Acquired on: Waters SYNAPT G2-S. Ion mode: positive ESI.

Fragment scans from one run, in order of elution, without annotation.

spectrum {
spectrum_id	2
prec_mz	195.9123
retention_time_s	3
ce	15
#M/Z	Intensity
100.0781	42
116.9336	32
116.9525	37
118.9225	52
120.9402	34
124.1140	34
125.9681	40
129.9728	60
132.8855	64
136.9293	28
138.9493	30
138.9639	100
143.0731	32
156.9649	34
172.9201	35
176.8977	28
185.8225	40
}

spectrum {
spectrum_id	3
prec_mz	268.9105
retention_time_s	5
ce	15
#M/Z	Intensity
126.9523	45
132.9056	57
132.9240	65
134.8933	73
149.9064	27
150.9146	29
181.8649	37
189.9418	39
192.0114	88
192.8724	27
210.8795	29
213.8754	31
216.9628	100
219.8682	57
264.7506	49
264.8033	49
}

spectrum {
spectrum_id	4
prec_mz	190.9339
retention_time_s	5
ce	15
#M/Z	Intensity
106.0721	44
107.0509	100
134.9429	42
135.1753	58
}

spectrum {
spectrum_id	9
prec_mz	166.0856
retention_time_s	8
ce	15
#M/Z	Intensity
119.9867	100
133.0876	43
}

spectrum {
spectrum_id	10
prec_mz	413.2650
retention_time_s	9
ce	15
#M/Z	Intensity
189.0158	39
190.8652	39
236.8709	46
241.8821	47
244.8005	51
246.8357	39
248.8245	79
249.8321	60
279.9077	74
303.3257	42
311.8350	54
329.1168	42
336.7954	40
363.1714	61
367.8292	68
370.8082	98
376.7872	70
413.2614	100
}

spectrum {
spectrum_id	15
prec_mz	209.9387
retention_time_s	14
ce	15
#M/Z	Intensity
102.9776	38
105.0344	48
114.9592	37
132.9052	100
133.9030	38
134.8930	38
136.0202	52
149.9115	30
150.9134	30
166.9631	44
169.9157	37
184.1055	48
}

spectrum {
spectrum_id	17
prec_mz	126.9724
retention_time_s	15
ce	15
#M/Z	Intensity
108.9633	73
111.8938	59
113.1016	76
117.1054	100
}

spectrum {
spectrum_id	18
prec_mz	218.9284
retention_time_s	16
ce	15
#M/Z	Intensity
114.9611	91
118.9180	100
118.9224	97
134.9655	40
136.9343	56
200.0630	78
204.0758	53
}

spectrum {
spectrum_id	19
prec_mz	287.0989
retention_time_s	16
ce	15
#M/Z	Intensity
111.8962	30
148.9137	49
153.0603	49
164.9385	35
166.9352	50
167.8878	35
175.9915	32
180.9167	39
209.8691	100
209.8764	55
210.8737	30
211.0753	32
211.8763	56
218.8669	33
246.8943	38
246.9354	49
250.8801	49
250.9043	30
}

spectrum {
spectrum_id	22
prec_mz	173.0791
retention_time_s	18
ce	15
#M/Z	Intensity
113.9608	77
120.9139	69
130.1406	100
132.0811	44
136.8954	51
143.9803	36
155.1135	54
}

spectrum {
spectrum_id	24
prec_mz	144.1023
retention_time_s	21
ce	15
#M/Z	Intensity
144.1008	100
}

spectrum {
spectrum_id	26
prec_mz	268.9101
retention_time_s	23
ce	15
#M/Z	Intensity
132.9048	100
138.9531	29
146.8962	39
156.0894	49
159.9333	51
161.0270	43
164.9357	43
166.9291	63
167.9355	47
181.8867	29
192.8695	47
228.8902	39
}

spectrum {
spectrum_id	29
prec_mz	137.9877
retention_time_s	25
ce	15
#M/Z	Intensity
103.0437	34
107.0781	56
128.0925	100
130.0662	61
}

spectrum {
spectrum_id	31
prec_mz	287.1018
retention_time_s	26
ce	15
#M/Z	Intensity
132.9032	24
139.8653	14
144.1023	14
150.9156	16
171.9239	14
190.8622	16
192.8709	24
192.9128	26
205.7762	21
209.8759	100
210.0123	23
210.8712	32
210.8830	16
224.1732	19
225.9651	13
227.8816	39
250.9042	21
260.3269	22
}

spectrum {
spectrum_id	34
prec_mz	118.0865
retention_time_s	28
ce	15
#M/Z	Intensity
111.7589	100
}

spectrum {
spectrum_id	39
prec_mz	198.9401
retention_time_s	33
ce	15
#M/Z	Intensity
100.9781	46
101.1292	43
102.9437	50
108.9610	50
109.0113	43
112.9231	78
116.9313	52
117.0589	96
117.9577	33
119.1204	95
124.9409	54
142.0499	100
144.9490	48
153.0671	35
154.0488	39
158.9299	39
171.8097	50
175.0418	39
}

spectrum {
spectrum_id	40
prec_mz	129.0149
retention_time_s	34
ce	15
#M/Z	Intensity
111.9169	53
112.9235	100
}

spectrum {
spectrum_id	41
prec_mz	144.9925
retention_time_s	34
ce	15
#M/Z	Intensity
101.0205	80
131.0127	100
}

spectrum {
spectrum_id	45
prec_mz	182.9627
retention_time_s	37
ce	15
#M/Z	Intensity
101.4393	30
102.8231	35
102.9417	67
134.9506	52
160.7608	59
176.6320	100
}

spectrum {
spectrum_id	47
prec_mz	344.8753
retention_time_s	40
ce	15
#M/Z	Intensity
140.0674	44
163.9514	44
164.9269	69
182.8876	39
186.9113	39
195.0132	39
212.8541	100
212.9566	34
214.0520	37
215.0371	71
221.0318	34
230.0290	44
231.0365	34
232.9066	50
251.0304	50
257.0097	37
282.8515	50
285.1000	37
}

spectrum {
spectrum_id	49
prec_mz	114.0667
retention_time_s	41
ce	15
#M/Z	Intensity
100.0223	4
102.8722	5
103.1436	4
103.8706	5
104.8955	6
106.0965	6
106.1123	5
106.8926	4
108.9017	5
108.9451	4
110.0107	4
110.0405	7
110.9499	4
111.0812	4
111.8682	9
111.9516	5
112.0140	8
114.0663	100
}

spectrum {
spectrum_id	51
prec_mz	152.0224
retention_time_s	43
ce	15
#M/Z	Intensity
108.0436	71
126.0999	100
}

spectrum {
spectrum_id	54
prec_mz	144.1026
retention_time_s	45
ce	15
#M/Z	Intensity
102.0549	2
144.1026	100
}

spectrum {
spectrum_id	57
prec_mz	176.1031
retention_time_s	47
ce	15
#M/Z	Intensity
106.0417	22
108.0444	49
109.0652	25
122.0844	37
129.0540	42
130.0681	100
132.0440	55
132.0504	24
132.0801	22
133.0736	33
134.0997	28
135.0305	42
135.0670	46
136.0232	22
147.0609	39
147.0699	54
150.0576	61
151.0511	80
}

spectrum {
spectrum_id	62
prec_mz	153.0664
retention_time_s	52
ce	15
#M/Z	Intensity
108.0459	47
110.0726	65
111.0374	50
112.0522	47
127.0555	66
136.0164	37
136.0370	68
153.0689	100
}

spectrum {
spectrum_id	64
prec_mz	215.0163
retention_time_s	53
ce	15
#M/Z	Intensity
110.0574	33
113.0843	38
118.9186	76
124.0236	42
129.8931	36
130.0511	58
130.0862	66
133.0995	58
136.9292	35
139.0497	71
140.8881	33
148.0724	40
152.1059	36
160.0383	44
169.1344	51
183.9239	49
196.9610	56
203.0257	100
}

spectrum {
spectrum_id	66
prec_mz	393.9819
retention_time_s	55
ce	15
#M/Z	Intensity
101.9778	24
111.9613	23
114.0657	27
124.9936	11
127.9547	17
131.9499	46
132.9551	14
132.9875	14
139.0253	20
140.0566	14
141.0139	14
145.9666	32
155.9492	59
157.9667	25
173.9608	36
188.0444	11
201.9550	100
277.0811	11
}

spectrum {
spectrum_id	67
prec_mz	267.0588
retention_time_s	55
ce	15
#M/Z	Intensity
110.0707	29
115.0558	28
144.9977	37
148.9701	50
156.0762	65
165.0762	100
195.1158	26
197.0371	22
212.0701	31
221.1305	38
238.0935	25
257.1607	22
}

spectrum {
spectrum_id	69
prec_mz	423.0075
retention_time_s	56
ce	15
#M/Z	Intensity
124.9913	100
125.9975	9
126.9701	7
140.9870	13
149.9898	8
150.9711	31
151.9743	11
168.9834	18
186.9913	26
223.2791	7
230.9828	10
231.8582	9
282.9557	7
290.0433	7
371.8632	9
387.2898	7
391.0357	8
421.1504	8
}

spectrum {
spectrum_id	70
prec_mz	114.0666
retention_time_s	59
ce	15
#M/Z	Intensity
114.0679	100
}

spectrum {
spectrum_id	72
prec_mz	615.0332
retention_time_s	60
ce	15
#M/Z	Intensity
124.9914	100
127.0047	17
143.0042	20
150.9711	21
168.9800	50
211.0333	23
213.0099	14
230.9819	30
234.9574	16
263.0312	18
276.9444	14
299.2628	14
316.8566	17
404.9967	34
405.9998	24
424.0132	24
424.9001	15
483.0396	22
}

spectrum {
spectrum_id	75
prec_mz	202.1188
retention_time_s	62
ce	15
#M/Z	Intensity
100.0752	28
102.9426	25
110.0977	25
117.0683	40
122.0697	26
126.0359	37
129.0710	72
130.0661	42
144.1013	77
152.0667	68
155.9980	26
158.1279	91
168.0779	35
174.1261	47
197.0172	26
202.1195	100
}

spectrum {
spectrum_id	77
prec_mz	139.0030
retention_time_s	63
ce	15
#M/Z	Intensity
108.0458	96
118.9176	70
120.0776	100
}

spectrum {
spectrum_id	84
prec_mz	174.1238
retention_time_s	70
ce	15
#M/Z	Intensity
100.9325	74
104.0688	60
114.0651	47
118.9201	60
125.0726	74
130.0661	42
131.0676	51
146.0554	67
150.9696	35
160.0866	42
174.1257	100
}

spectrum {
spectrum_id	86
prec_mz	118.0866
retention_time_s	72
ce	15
#M/Z	Intensity
118.0885	100
}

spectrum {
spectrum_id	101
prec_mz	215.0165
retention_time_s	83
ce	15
#M/Z	Intensity
115.0857	40
118.9212	22
119.1143	46
124.0621	48
125.0703	39
134.8932	30
136.9323	100
146.0598	41
171.1527	25
189.0564	29
200.1080	41
201.0364	33
}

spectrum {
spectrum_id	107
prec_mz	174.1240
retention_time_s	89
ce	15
#M/Z	Intensity
103.9563	23
105.8980	67
112.0568	52
118.9188	91
124.1158	26
125.9983	38
130.0640	100
130.1219	47
131.0705	35
132.1306	42
136.9399	20
138.1584	26
146.0594	20
149.1767	20
159.0676	24
159.0999	46
168.1595	38
169.9405	36
}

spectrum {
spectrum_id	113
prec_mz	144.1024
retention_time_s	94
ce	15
#M/Z	Intensity
105.0436	23
115.8254	10
144.1049	100
}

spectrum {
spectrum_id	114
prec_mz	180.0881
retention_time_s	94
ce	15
#M/Z	Intensity
108.0447	60
110.0344	17
122.0607	55
135.0152	25
135.0331	100
136.0185	15
136.0430	19
140.9627	35
148.0809	20
152.0141	27
154.0721	37
155.0594	46
163.0603	40
165.0241	18
167.0331	23
167.0469	61
178.0670	28
180.0889	74
}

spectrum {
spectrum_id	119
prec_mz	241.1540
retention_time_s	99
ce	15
#M/Z	Intensity
100.1112	14
108.9952	11
110.0358	20
111.9585	9
111.9646	9
114.9497	12
136.0624	13
138.0541	8
139.0060	12
140.0107	8
141.0437	11
144.1048	11
159.0680	11
178.0742	12
198.1584	20
206.0879	10
208.0379	9
241.1541	100
}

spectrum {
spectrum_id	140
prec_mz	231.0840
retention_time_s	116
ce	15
#M/Z	Intensity
106.9805	8
109.0658	8
119.0153	9
126.9686	10
128.0481	13
132.0526	8
134.0600	9
135.9945	12
144.1026	100
145.0756	18
146.0577	7
148.0065	11
150.0195	16
156.0806	14
159.1022	7
173.0813	41
188.0703	9
196.0906	8
}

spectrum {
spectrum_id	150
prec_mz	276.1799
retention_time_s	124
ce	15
#M/Z	Intensity
102.9881	15
103.0561	21
112.9978	16
117.0669	23
120.0827	28
143.0885	15
144.0773	23
155.1801	21
171.0377	21
173.0496	21
177.9753	17
186.0894	51
191.0428	16
201.0450	100
204.0817	22
219.0685	16
219.9457	17
225.0336	16
}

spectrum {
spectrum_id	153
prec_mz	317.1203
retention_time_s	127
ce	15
#M/Z	Intensity
105.0699	6
107.0501	5
117.0707	3
134.1050	3
139.0991	4
144.1073	3
146.0949	4
149.9735	3
152.0575	3
171.9823	4
187.0480	3
193.9670	4
195.0885	5
230.0517	3
249.9393	3
264.0753	5
280.1089	4
317.1200	100
}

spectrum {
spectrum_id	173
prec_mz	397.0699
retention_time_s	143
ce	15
#M/Z	Intensity
117.0701	42
133.9973	36
135.0446	35
160.9962	52
176.9662	35
181.0193	58
199.0238	44
214.0509	40
218.9825	64
221.0788	100
222.0804	38
225.1083	65
228.0907	49
235.0796	47
254.0042	45
336.2083	40
354.1390	41
381.8660	53
}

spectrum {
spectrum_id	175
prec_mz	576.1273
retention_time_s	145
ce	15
#M/Z	Intensity
114.0693	57
119.0884	45
134.0985	48
135.0833	61
163.0185	49
204.1066	48
240.0537	51
246.1134	52
272.0651	87
277.1170	51
294.0047	66
362.1564	49
399.1114	100
400.1257	90
460.1952	67
488.9156	70
490.7173	43
499.1712	51
}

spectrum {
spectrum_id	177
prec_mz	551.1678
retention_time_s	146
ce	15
#M/Z	Intensity
109.0117	4
150.0373	22
151.0403	3
178.0322	100
179.0353	10
180.0284	4
330.0775	8
375.1366	79
376.1397	17
377.1344	4
551.1663	2
}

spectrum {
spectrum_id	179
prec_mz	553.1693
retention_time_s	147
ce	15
#M/Z	Intensity
146.8450	25
150.0401	22
151.0383	19
178.0314	100
179.0336	40
180.0265	40
214.9861	20
241.0455	22
264.9773	21
281.0727	24
321.0923	23
345.0161	24
375.1396	17
376.1373	54
378.1433	20
378.1523	21
460.2083	17
491.5163	22
}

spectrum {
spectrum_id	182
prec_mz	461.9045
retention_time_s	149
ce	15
#M/Z	Intensity
106.0371	3
118.0421	5
144.0716	4
145.0275	10
145.0316	7
162.0294	11
179.0583	5
181.8284	3
208.0954	7
244.9122	4
246.9222	3
272.9375	7
275.3075	4
289.9430	27
301.7906	3
395.2538	3
416.8492	12
461.9044	100
}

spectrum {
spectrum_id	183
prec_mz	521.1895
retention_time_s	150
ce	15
#M/Z	Intensity
178.0331	13
223.0976	3
233.7996	3
274.1454	3
329.1774	3
345.1512	100
346.1550	22
347.1556	2
360.1454	3
478.6802	3
521.1857	17
}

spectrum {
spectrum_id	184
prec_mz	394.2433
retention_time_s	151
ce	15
#M/Z	Intensity
121.0968	21
126.9715	23
162.0378	28
174.9914	24
177.9714	20
187.0711	28
188.0834	67
212.8213	19
219.0622	33
219.1199	19
221.0767	50
221.0847	24
259.0827	100
260.0853	60
283.6936	22
314.1342	32
316.1426	25
351.0735	21
}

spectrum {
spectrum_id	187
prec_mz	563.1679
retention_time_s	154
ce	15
#M/Z	Intensity
109.0113	5
150.0377	32
151.0404	3
178.0322	100
179.0353	10
180.0282	4
191.0401	3
192.0475	2
207.0584	7
209.0737	2
296.0733	14
297.0763	3
298.0891	4
356.0937	3
387.1359	10
388.1385	2
532.1246	3
563.1680	19
}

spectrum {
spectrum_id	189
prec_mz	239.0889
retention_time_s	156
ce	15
#M/Z	Intensity
113.9770	79
124.0896	58
126.0573	64
128.0600	82
130.0494	97
137.0969	85
139.0909	82
143.0755	77
144.0786	88
144.0844	65
145.0876	82
149.0965	90
149.9050	51
205.9688	100
206.1086	97
211.2624	72
222.0316	54
222.0410	50
}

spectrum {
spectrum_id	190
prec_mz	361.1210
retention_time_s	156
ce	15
#M/Z	Intensity
115.0559	62
138.1080	54
138.9698	60
144.0146	55
160.9879	65
177.9732	78
183.0905	78
186.9900	49
200.0940	63
201.0658	48
207.0964	88
226.1227	85
241.1075	54
271.1072	100
274.1239	57
283.1050	72
318.0767	51
329.1201	46
}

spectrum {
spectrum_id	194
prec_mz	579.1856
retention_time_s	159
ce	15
#M/Z	Intensity
109.0111	6
150.0375	30
151.0405	15
152.0332	12
178.0323	100
179.0352	57
180.0282	38
181.0314	4
296.0727	6
297.0769	10
298.0719	5
357.0988	4
401.1509	5
402.1551	14
403.1487	7
533.1287	5
534.1268	4
579.1852	44
}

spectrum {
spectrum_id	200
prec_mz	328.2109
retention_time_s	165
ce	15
#M/Z	Intensity
129.0710	12
131.0876	10
133.0999	14
133.1043	11
147.0109	11
147.9836	76
149.0970	16
157.9878	13
163.0076	100
164.9963	11
165.0115	12
165.9133	11
165.9944	10
222.9682	12
226.9658	43
243.1628	18
285.0279	13
328.2141	15
}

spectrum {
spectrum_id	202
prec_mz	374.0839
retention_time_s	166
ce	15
#M/Z	Intensity
101.0671	15
109.0118	21
122.0511	15
129.1415	13
130.0637	37
150.0372	82
150.9933	13
178.0320	83
178.2047	17
179.0371	15
180.1794	14
198.0530	100
199.1132	17
211.7707	13
213.2583	25
224.1592	13
311.7383	13
327.8174	13
}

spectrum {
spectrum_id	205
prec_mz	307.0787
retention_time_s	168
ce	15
#M/Z	Intensity
103.0525	5
113.9772	4
135.0787	5
144.1049	4
147.0122	57
147.9833	100
148.9885	6
160.9916	6
161.9989	5
163.0064	68
164.0104	9
165.0252	5
166.0828	4
169.0034	5
191.0377	7
195.0831	6
226.9705	18
283.1237	6
}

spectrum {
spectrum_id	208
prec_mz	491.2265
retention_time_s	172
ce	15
#M/Z	Intensity
131.0021	65
131.0727	58
166.9431	46
181.0524	46
191.0855	57
201.1172	48
204.0207	65
204.9820	57
231.0085	57
254.0817	63
265.2877	57
279.0636	54
331.1681	55
353.9151	49
356.0461	52
435.1543	100
449.0700	70
485.2784	98
}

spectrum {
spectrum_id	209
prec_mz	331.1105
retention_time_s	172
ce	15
#M/Z	Intensity
130.0656	47
132.1728	45
150.0386	67
169.1046	42
172.0045	42
172.0130	47
176.9650	100
178.0330	50
179.0402	82
196.1138	55
219.9956	43
222.1273	47
234.0087	43
239.0650	43
272.0800	53
287.1424	41
289.8134	42
296.9670	46
}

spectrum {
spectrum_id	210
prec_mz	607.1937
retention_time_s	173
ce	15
#M/Z	Intensity
150.0373	86
178.0305	100
178.0358	75
199.1076	22
230.1134	24
231.9921	21
247.0214	22
347.1065	32
359.0524	24
359.1411	55
369.0902	35
381.1213	38
419.9600	23
422.0336	30
425.0833	23
433.1527	27
476.9787	21
479.1980	22
}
